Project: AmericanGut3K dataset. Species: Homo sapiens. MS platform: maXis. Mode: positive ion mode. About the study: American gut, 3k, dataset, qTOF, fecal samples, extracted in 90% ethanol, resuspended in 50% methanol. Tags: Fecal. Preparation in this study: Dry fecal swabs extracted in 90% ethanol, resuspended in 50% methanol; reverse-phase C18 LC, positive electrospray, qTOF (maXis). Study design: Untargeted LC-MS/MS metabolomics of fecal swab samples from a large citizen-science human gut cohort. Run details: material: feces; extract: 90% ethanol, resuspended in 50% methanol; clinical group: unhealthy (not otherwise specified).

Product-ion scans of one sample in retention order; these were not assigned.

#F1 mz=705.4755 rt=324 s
| m/z | intensidade |
| :-: | :-: |
| 121.0989 | 6 |
| 123.1157 | 3 |
| 147.1193 | 5 |
| 162.1409 | 3 |
| 165.8598 | 3 |
| 177.1279 | 4 |
| 195.1339 | 4 |
| 207.1371 | 3 |
| 217.1891 | 4 |
| 303.2270 | 3 |
| 357.2766 | 100 |
| 358.2792 | 38 |
| 359.2877 | 13 |
| 373.1190 | 3 |
| 375.2949 | 5 |
| 376.3163 | 3 |
| 601.3702 | 3 |
| 629.3230 | 4 |

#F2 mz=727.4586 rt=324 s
| m/z | intensidade |
| :-: | :-: |
| 101.0682 | 7 |
| 118.0637 | 7 |
| 175.1325 | 7 |
| 189.1716 | 9 |
| 259.0336 | 9 |
| 311.3101 | 8 |
| 330.0826 | 7 |
| 335.1691 | 20 |
| 415.2836 | 100 |
| 416.2835 | 27 |
| 433.2893 | 18 |
| 501.2791 | 8 |
| 597.9142 | 8 |
| 627.6530 | 8 |
| 706.4000 | 8 |
| 716.9936 | 12 |
| 723.3073 | 11 |
| 725.3271 | 10 |

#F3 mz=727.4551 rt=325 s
| m/z | intensidade |
| :-: | :-: |
| 102.0634 | 13 |
| 108.9946 | 12 |
| 211.1279 | 9 |
| 213.0504 | 9 |
| 333.1682 | 11 |
| 334.1394 | 10 |
| 353.1876 | 10 |
| 357.2837 | 12 |
| 358.2993 | 9 |
| 399.2438 | 9 |
| 413.1188 | 9 |
| 415.2837 | 100 |
| 416.0278 | 13 |
| 416.2898 | 36 |
| 428.2861 | 9 |
| 433.2962 | 18 |
| 721.3193 | 18 |
| 725.3256 | 12 |

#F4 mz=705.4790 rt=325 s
| m/z | intensidade |
| :-: | :-: |
| 133.0912 | 13 |
| 169.1259 | 8 |
| 177.0904 | 8 |
| 199.0968 | 10 |
| 221.1486 | 8 |
| 225.1701 | 8 |
| 357.1476 | 22 |
| 357.2816 | 100 |
| 358.2889 | 16 |
| 359.1311 | 9 |
| 371.1580 | 10 |
| 375.2885 | 19 |
| 396.1504 | 9 |
| 482.7223 | 8 |
| 628.3575 | 8 |
| 629.1963 | 8 |
| 667.3638 | 8 |
| 685.4203 | 11 |

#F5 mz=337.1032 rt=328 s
| m/z | intensidade |
| :-: | :-: |
| 141.1621 | 9 |
| 178.0601 | 10 |
| 222.9693 | 7 |
| 277.0907 | 9 |
| 277.1837 | 4 |
| 297.0362 | 6 |
| 302.0954 | 7 |
| 335.1262 | 5 |
| 335.1532 | 12 |
| 335.2116 | 5 |
| 337.1027 | 100 |

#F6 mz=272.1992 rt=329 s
| m/z | intensidade |
| :-: | :-: |
| 158.0525 | 2 |
| 159.0661 | 11 |
| 160.0730 | 2 |
| 170.0605 | 2 |
| 172.0761 | 8 |
| 174.0780 | 1 |
| 184.0743 | 3 |
| 186.0900 | 2 |
| 203.1734 | 2 |
| 212.1313 | 3 |
| 228.1339 | 4 |
| 231.9932 | 3 |
| 242.0357 | 2 |
| 251.9302 | 4 |
| 270.0991 | 2 |
| 270.1809 | 3 |
| 272.1976 | 100 |

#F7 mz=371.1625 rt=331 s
| m/z | intensidade |
| :-: | :-: |
| 85.0988 | 14 |
| 88.0472 | 10 |
| 129.9889 | 7 |
| 147.1135 | 7 |
| 151.9534 | 7 |
| 173.0998 | 7 |
| 259.0616 | 7 |
| 268.2570 | 9 |
| 279.0364 | 6 |
| 328.1989 | 10 |
| 349.1660 | 5 |
| 349.9698 | 7 |
| 353.2644 | 6 |
| 355.2662 | 5 |
| 371.1640 | 100 |

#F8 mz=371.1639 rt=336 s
| m/z | intensidade |
| :-: | :-: |
| 77.0052 | 7 |
| 149.1321 | 4 |
| 170.9995 | 5 |
| 175.1493 | 4 |
| 185.9940 | 8 |
| 279.2278 | 5 |
| 329.1939 | 4 |
| 330.1990 | 7 |
| 331.9068 | 4 |
| 346.2082 | 5 |
| 347.2027 | 5 |
| 356.7302 | 4 |
| 369.1440 | 5 |
| 371.1608 | 100 |

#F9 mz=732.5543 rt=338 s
| m/z | intensidade |
| :-: | :-: |
| 89.0610 | 15 |
| 117.0892 | 23 |
| 118.0951 | 15 |
| 133.0985 | 16 |
| 175.1318 | 36 |
| 233.1716 | 17 |
| 275.8982 | 15 |
| 321.1038 | 19 |
| 333.0313 | 19 |
| 387.1396 | 23 |
| 428.1462 | 17 |
| 530.8445 | 15 |
| 599.6801 | 18 |
| 611.8369 | 15 |
| 637.9941 | 16 |
| 667.4352 | 17 |
| 715.5174 | 27 |
| 732.5513 | 100 |

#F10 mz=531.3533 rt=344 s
| m/z | intensidade |
| :-: | :-: |
| 88.0485 | 7 |
| 89.0583 | 11 |
| 121.0995 | 7 |
| 214.2513 | 7 |
| 251.0272 | 9 |
| 335.2879 | 7 |
| 371.1448 | 11 |
| 395.2382 | 8 |
| 414.2950 | 8 |
| 429.3189 | 9 |
| 455.3496 | 17 |
| 473.1744 | 8 |
| 505.6761 | 8 |
| 506.2101 | 11 |
| 529.1766 | 8 |
| 529.4231 | 8 |
| 529.7716 | 8 |
| 531.3508 | 100 |

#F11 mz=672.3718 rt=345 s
| m/z | intensidade |
| :-: | :-: |
| 81.0717 | 23 |
| 89.0577 | 21 |
| 144.0774 | 19 |
| 162.0750 | 31 |
| 185.1313 | 17 |
| 222.9645 | 11 |
| 227.1704 | 17 |
| 232.1302 | 16 |
| 255.1401 | 11 |
| 339.2889 | 100 |
| 341.0843 | 12 |
| 493.2821 | 12 |
| 502.3524 | 11 |
| 549.2697 | 19 |
| 610.2839 | 14 |
| 669.3047 | 25 |
| 670.3123 | 27 |
| 670.5906 | 12 |

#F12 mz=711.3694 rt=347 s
| m/z | intensidade |
| :-: | :-: |
| 141.0866 | 8 |
| 166.0862 | 10 |
| 175.1358 | 9 |
| 267.1782 | 8 |
| 371.1649 | 100 |
| 372.1656 | 29 |
| 385.1273 | 10 |
| 385.1810 | 74 |
| 385.2363 | 9 |
| 399.1770 | 10 |
| 431.7068 | 13 |
| 490.8094 | 10 |
| 594.6886 | 10 |
| 669.4131 | 9 |
| 687.1170 | 11 |
| 705.3762 | 9 |
| 709.3715 | 11 |
| 711.3589 | 9 |

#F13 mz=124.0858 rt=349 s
| m/z | intensidade |
| :-: | :-: |
| 83.0607 | 8 |
| 107.0569 | 5 |
| 124.0861 | 100 |

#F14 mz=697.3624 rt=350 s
| m/z | intensidade |
| :-: | :-: |
| 81.0698 | 5 |
| 89.0553 | 8 |
| 221.1411 | 12 |
| 225.7716 | 7 |
| 243.1558 | 7 |
| 248.7932 | 9 |
| 323.2112 | 6 |
| 371.1627 | 100 |
| 372.1662 | 15 |
| 393.8856 | 7 |
| 481.3203 | 6 |
| 587.3400 | 5 |
| 619.7024 | 7 |
| 654.7306 | 8 |
| 683.2435 | 6 |
| 694.3294 | 7 |
| 694.9178 | 8 |
| 695.3750 | 22 |

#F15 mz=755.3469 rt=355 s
| m/z | intensidade |
| :-: | :-: |
| 107.0844 | 5 |
| 131.0828 | 5 |
| 133.0984 | 5 |
| 197.1334 | 11 |
| 253.1933 | 18 |
| 271.2128 | 6 |
| 283.1613 | 4 |
| 306.1414 | 5 |
| 311.2040 | 5 |
| 453.2612 | 5 |
| 455.2486 | 7 |
| 575.2921 | 9 |
| 582.2838 | 4 |
| 695.3264 | 18 |
| 752.3798 | 5 |
| 753.3651 | 17 |
| 753.4990 | 100 |
| 755.3470 | 87 |

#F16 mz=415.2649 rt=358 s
| m/z | intensidade |
| :-: | :-: |
| 133.0954 | 6 |
| 170.9025 | 7 |
| 177.1663 | 10 |
| 187.0918 | 7 |
| 233.2209 | 4 |
| 236.0680 | 5 |
| 295.7531 | 7 |
| 343.1510 | 8 |
| 348.1878 | 7 |
| 357.2236 | 6 |
| 357.2668 | 8 |
| 365.1834 | 6 |
| 381.8279 | 9 |
| 383.1386 | 6 |
| 412.7163 | 9 |
| 413.2351 | 5 |
| 413.2982 | 5 |
| 415.2674 | 100 |

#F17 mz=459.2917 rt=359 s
| m/z | intensidade |
| :-: | :-: |
| 81.0319 | 5 |
| 95.0164 | 5 |
| 147.1180 | 9 |
| 163.1412 | 8 |
| 176.9956 | 7 |
| 210.1053 | 6 |
| 245.9908 | 5 |
| 371.8325 | 8 |
| 387.2083 | 7 |
| 397.1752 | 8 |
| 399.1273 | 7 |
| 415.1893 | 15 |
| 433.2023 | 7 |
| 449.1342 | 8 |
| 452.1241 | 5 |
| 456.2155 | 6 |
| 457.3178 | 11 |
| 459.2923 | 100 |

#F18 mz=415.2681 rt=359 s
| m/z | intensidade |
| :-: | :-: |
| 99.9823 | 8 |
| 119.0819 | 6 |
| 133.0599 | 5 |
| 163.0343 | 5 |
| 164.0689 | 4 |
| 177.1605 | 13 |
| 200.1605 | 8 |
| 237.1409 | 6 |
| 269.1828 | 5 |
| 289.1039 | 5 |
| 297.2036 | 5 |
| 309.9921 | 5 |
| 357.2345 | 6 |
| 413.2721 | 5 |
| 415.2641 | 100 |

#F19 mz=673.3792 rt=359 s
| m/z | intensidade |
| :-: | :-: |
| 107.0860 | 9 |
| 211.1293 | 11 |
| 227.1756 | 11 |
| 263.1433 | 10 |
| 295.2497 | 8 |
| 315.1096 | 25 |
| 347.2118 | 9 |
| 373.2843 | 10 |
| 381.2156 | 11 |
| 381.2589 | 13 |
| 445.7683 | 9 |
| 457.2693 | 9 |
| 485.2724 | 10 |
| 503.2290 | 11 |
| 575.2485 | 8 |
| 613.2768 | 8 |
| 615.3397 | 10 |
| 673.3825 | 100 |

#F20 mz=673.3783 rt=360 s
| m/z | intensidade |
| :-: | :-: |
| 87.0366 | 9 |
| 166.0885 | 11 |
| 168.0661 | 10 |
| 195.1246 | 9 |
| 381.2585 | 20 |
| 390.3189 | 10 |
| 425.2077 | 9 |
| 463.2326 | 15 |
| 464.1957 | 10 |
| 474.9531 | 9 |
| 479.3067 | 9 |
| 528.3151 | 14 |
| 550.1585 | 11 |
| 617.3486 | 10 |
| 623.3784 | 10 |
| 657.3403 | 12 |
| 660.8873 | 9 |
| 673.3812 | 100 |

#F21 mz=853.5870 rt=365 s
| m/z | intensidade |
| :-: | :-: |
| 161.0040 | 3 |
| 199.0102 | 3 |
| 209.1529 | 3 |
| 257.1573 | 3 |
| 277.2117 | 3 |
| 377.2758 | 4 |
| 469.1509 | 3 |
| 483.2654 | 4 |
| 555.3626 | 3 |
| 610.3715 | 3 |
| 662.3242 | 3 |
| 733.3666 | 5 |
| 755.0498 | 3 |
| 774.4644 | 4 |
| 793.4067 | 5 |
| 850.5407 | 4 |
| 850.6439 | 4 |
| 853.5928 | 100 |

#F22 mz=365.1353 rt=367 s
| m/z | intensidade |
| :-: | :-: |
| 85.0242 | 7 |
| 114.9680 | 4 |
| 118.0922 | 6 |
| 121.1005 | 7 |
| 128.1111 | 8 |
| 131.8498 | 8 |
| 133.0905 | 5 |
| 179.0832 | 7 |
| 229.1629 | 5 |
| 248.0686 | 6 |
| 250.8458 | 5 |
| 252.1185 | 11 |
| 302.8477 | 6 |
| 305.1699 | 5 |
| 343.1395 | 4 |
| 365.1324 | 100 |

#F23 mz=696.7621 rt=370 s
| m/z | intensidade |
| :-: | :-: |
| 89.0601 | 54 |
| 133.0846 | 53 |
| 177.1136 | 19 |
| 188.1034 | 28 |
| 221.1378 | 26 |
| 232.1267 | 31 |
| 255.2067 | 31 |
| 309.1892 | 22 |
| 315.2297 | 20 |
| 577.2937 | 38 |
| 581.0031 | 21 |
| 637.3267 | 100 |
| 638.3210 | 20 |
| 689.4448 | 28 |
| 689.7648 | 35 |
| 694.7850 | 55 |
| 695.1141 | 66 |
| 696.7610 | 71 |

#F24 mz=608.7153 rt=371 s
| m/z | intensidade |
| :-: | :-: |
| 80.0534 | 42 |
| 85.0991 | 59 |
| 87.0464 | 38 |
| 89.0584 | 70 |
| 127.1456 | 32 |
| 133.0851 | 100 |
| 144.0797 | 31 |
| 177.1111 | 72 |
| 188.1035 | 27 |
| 221.1387 | 47 |
| 247.2073 | 62 |
| 254.1475 | 29 |
| 265.1572 | 37 |
| 291.2321 | 26 |
| 311.1987 | 27 |
| 407.2134 | 34 |
| 607.0616 | 33 |
| 608.7158 | 52 |

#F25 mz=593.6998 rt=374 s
| m/z | intensidade |
| :-: | :-: |
| 85.0994 | 32 |
| 89.0592 | 65 |
| 121.0657 | 36 |
| 133.0859 | 100 |
| 144.0762 | 41 |
| 177.1105 | 100 |
| 247.2056 | 64 |
| 291.2275 | 23 |
| 377.2434 | 23 |
| 407.2014 | 34 |
| 451.2328 | 23 |
| 495.2599 | 24 |
| 586.3691 | 37 |
| 588.0267 | 33 |
| 588.3599 | 25 |
| 588.6779 | 23 |
| 592.0466 | 43 |
| 593.6992 | 87 |

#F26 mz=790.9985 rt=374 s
| m/z | intensidade |
| :-: | :-: |
| 87.0411 | 15 |
| 89.0584 | 49 |
| 121.0620 | 10 |
| 133.0846 | 29 |
| 144.0749 | 18 |
| 177.1096 | 18 |
| 221.1377 | 13 |
| 243.1505 | 10 |
| 247.2046 | 16 |
| 265.1638 | 10 |
| 291.2345 | 27 |
| 407.1993 | 9 |
| 495.2527 | 11 |
| 780.5026 | 17 |
| 783.0018 | 12 |
| 788.5240 | 55 |
| 789.0253 | 40 |
| 791.0007 | 100 |

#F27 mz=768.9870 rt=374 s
| m/z | intensidade |
| :-: | :-: |
| 87.0437 | 9 |
| 89.0584 | 30 |
| 117.0907 | 7 |
| 121.0647 | 7 |
| 133.0844 | 39 |
| 166.0871 | 10 |
| 177.1095 | 19 |
| 221.1371 | 13 |
| 247.2028 | 12 |
| 291.2314 | 19 |
| 451.2327 | 7 |
| 452.2379 | 7 |
| 495.2595 | 10 |
| 757.9926 | 7 |
| 758.5049 | 9 |
| 766.5086 | 61 |
| 767.0098 | 36 |
| 768.9847 | 100 |

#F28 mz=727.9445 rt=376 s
| m/z | intensidade |
| :-: | :-: |
| 80.0538 | 5 |
| 89.0579 | 16 |
| 121.0638 | 6 |
| 133.0838 | 19 |
| 166.0885 | 5 |
| 177.1110 | 17 |
| 199.1249 | 5 |
| 221.1386 | 7 |
| 247.2036 | 9 |
| 291.2313 | 7 |
| 407.2048 | 4 |
| 451.2277 | 6 |
| 716.4484 | 7 |
| 716.9465 | 8 |
| 724.9565 | 62 |
| 725.4603 | 65 |
| 725.9617 | 28 |
| 727.9370 | 100 |

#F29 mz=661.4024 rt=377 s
| m/z | intensidade |
| :-: | :-: |
| 89.0583 | 13 |
| 127.1465 | 3 |
| 133.0863 | 19 |
| 134.0891 | 4 |
| 166.0896 | 7 |
| 177.1104 | 9 |
| 221.1400 | 7 |
| 247.2086 | 7 |
| 265.1654 | 5 |
| 291.2336 | 5 |
| 355.2276 | 4 |
| 451.2306 | 6 |
| 650.4009 | 11 |
| 650.9059 | 8 |
| 651.4033 | 3 |
| 658.9215 | 52 |
| 659.4197 | 34 |
| 661.3975 | 100 |

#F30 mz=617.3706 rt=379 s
| m/z | intensidade |
| :-: | :-: |
| 89.0576 | 10 |
| 133.0829 | 15 |
| 177.1115 | 13 |
| 243.9383 | 6 |
| 245.9348 | 7 |
| 246.9190 | 7 |
| 247.9382 | 7 |
| 289.9407 | 9 |
| 331.9519 | 7 |
| 393.9677 | 8 |
| 475.9898 | 10 |
| 477.9852 | 7 |
| 540.0067 | 12 |
| 606.3845 | 11 |
| 606.8882 | 11 |
| 614.8922 | 23 |
| 615.3990 | 25 |
| 617.3701 | 100 |
